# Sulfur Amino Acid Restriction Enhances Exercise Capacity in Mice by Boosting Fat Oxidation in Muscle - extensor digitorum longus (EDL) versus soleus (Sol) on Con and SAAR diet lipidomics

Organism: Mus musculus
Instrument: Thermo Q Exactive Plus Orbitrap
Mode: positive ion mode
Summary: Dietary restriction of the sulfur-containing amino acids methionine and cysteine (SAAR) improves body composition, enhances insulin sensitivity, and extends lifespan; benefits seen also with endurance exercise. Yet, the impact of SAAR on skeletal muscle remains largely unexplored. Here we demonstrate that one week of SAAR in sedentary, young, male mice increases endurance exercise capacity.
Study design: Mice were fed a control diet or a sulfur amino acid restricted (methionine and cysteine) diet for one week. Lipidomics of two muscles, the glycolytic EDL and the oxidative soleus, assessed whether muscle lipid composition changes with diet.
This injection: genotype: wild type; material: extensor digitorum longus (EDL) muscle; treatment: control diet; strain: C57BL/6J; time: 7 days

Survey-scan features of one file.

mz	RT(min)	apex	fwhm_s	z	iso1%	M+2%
400.088	8.04	5.7e5	8	-	-	-
574.316	8.04	4.8e5	11	-	-	-
384.274	8.04	2.8e5	32	-	-	-
258.243	8.06	3.4e5	7	-	-	-
378.264	8.06	2.5e5	7	-	-	-
321.233	8.06	2.5e5	6	-	-	-
356.279	8.09	1.1e6	8	-	-	-
351.325	8.09	9.7e5	11	1	24	-
353.305	8.09	8.2e5	22	1	26	-
333.315	8.09	7.8e5	10	-	-	-
361.235	8.09	4.3e5	7	-	-	-
391.320	8.09	3.8e5	29	-	-	-
704.413	8.09	3.4e5	8	-	-	-
496.259	8.09	2.8e5	6	-	-	-
255.210	8.11	2.5e6	11	1	19	-
357.347	8.11	2.4e6	10	1	23	-
253.216	8.11	1.0e6	38	1	19	-
636.387	8.11	1.0e6	13	1	52	-
966.519	8.11	8.7e5	25	-	-	-
390.336	8.11	8.5e5	11	-	-	-
410.347	8.11	8.4e5	8	-	-	-
342.308	8.11	7.5e5	8	-	-	-
361.191	8.11	5.6e5	13	-	-	-
316.227	8.11	4.5e5	10	-	-	-
329.174	8.11	4.3e5	8	-	-	-
478.293	8.11	4.2e5	14	-	-	-
376.321	8.11	4.1e5	15	-	-	-
708.468	8.11	3.2e5	7	-	-	-
331.227	8.11	3.0e5	65	-	-	-
580.472	8.11	3.0e5	6	-	-	-
296.295	8.13	1.5e6	8	1	19	-
349.310	8.13	1.0e6	17	1	28	-
542.322	8.13	9.1e5	15	1	25	-
265.195	8.13	7.0e5	10	-	-	-
502.293	8.13	6.5e5	10	-	-	-
925.705	8.13	5.2e5	7	-	-	-
548.275	8.13	5.0e5	10	-	-	-
416.279	8.13	4.7e5	8	-	-	-
947.688	8.13	4.6e5	7	-	-	-
467.373	8.13	4.4e5	15	-	-	-
528.426	8.13	4.2e5	93	-	-	-
702.400	8.13	4.0e5	10	-	-	-
402.336	8.13	3.8e5	32	-	-	-
385.273	8.13	3.6e5	10	-	-	-
405.336	8.13	3.6e5	11	-	-	-
398.305	8.13	3.5e5	10	-	-	-
650.402	8.13	3.5e5	11	-	-	-
389.303	8.13	3.2e5	36	-	-	-
314.269	8.13	2.9e5	14	-	-	-
345.242	8.13	2.8e5	24	-	-	-
336.289	8.13	2.7e5	13	-	-	-
718.428	8.13	2.6e5	10	-	-	-
502.374	8.16	2.2e6	13	1	28	-
253.195	8.16	1.9e6	15	1	22	-
367.320	8.16	1.6e6	24	1	23	-
311.200	8.16	7.7e5	11	-	-	-
286.310	8.16	4.7e5	8	-	-	-
491.254	8.16	4.3e5	10	-	-	-
568.457	8.16	3.4e5	105	-	-	-
418.274	8.16	3.4e5	7	-	-	-
444.368	8.18	1.9e6	13	1	25	-
722.447	8.18	7.0e5	11	1	43	-
916.518	8.18	4.7e5	28	1	58	-
652.382	8.18	4.6e5	17	-	-	-
279.174	8.18	4.2e5	8	-	-	-
692.413	8.18	3.8e5	14	-	-	-
746.562	8.18	3.7e5	25	-	-	-
507.329	8.18	3.4e5	13	-	-	-
321.182	8.18	3.1e5	8	-	-	-
934.529	8.20	1.5e6	32	1	54	22
918.535	8.20	5.5e5	40	1	56	-
596.356	8.20	5.1e5	10	-	-	-
570.355	8.20	4.6e5	11	-	-	-
377.305	8.20	4.4e5	54	-	-	-
668.413	8.20	3.4e5	13	-	-	-
610.371	8.20	3.3e5	11	-	-	-
335.258	8.20	3.2e5	50	-	-	-
479.351	8.20	2.9e5	11	-	-	-
790.589	8.20	2.9e5	8	-	-	-
372.289	8.20	2.8e5	10	-	-	-
430.258	8.20	2.7e5	13	-	-	-
413.232	8.20	2.6e5	13	-	-	-
448.339	8.23	2.3e6	10	1	25	-
631.470	8.23	2.2e6	13	-	-	-
583.364	8.23	1.5e6	10	1	36	-
627.390	8.23	1.0e6	7	1	37	-
597.380	8.23	9.8e5	10	1	40	-
609.380	8.23	9.7e5	8	1	29	-
935.626	8.23	9.6e5	7	1	70	-
322.274	8.23	9.3e5	14	-	-	-
676.418	8.23	7.2e5	15	1	40	-
364.321	8.23	6.9e5	15	-	-	-
255.174	8.23	6.3e5	36	-	-	-
426.638	8.23	5.7e5	7	-	-	-
626.514	8.23	4.8e5	8	-	-	-
611.396	8.23	4.3e5	8	-	-	-
461.340	8.23	4.2e5	8	-	-	-
744.445	8.23	3.3e5	13	-	-	-
892.482	8.23	2.9e5	29	-	-	-
704.437	8.25	1.5e6	10	1	43	-
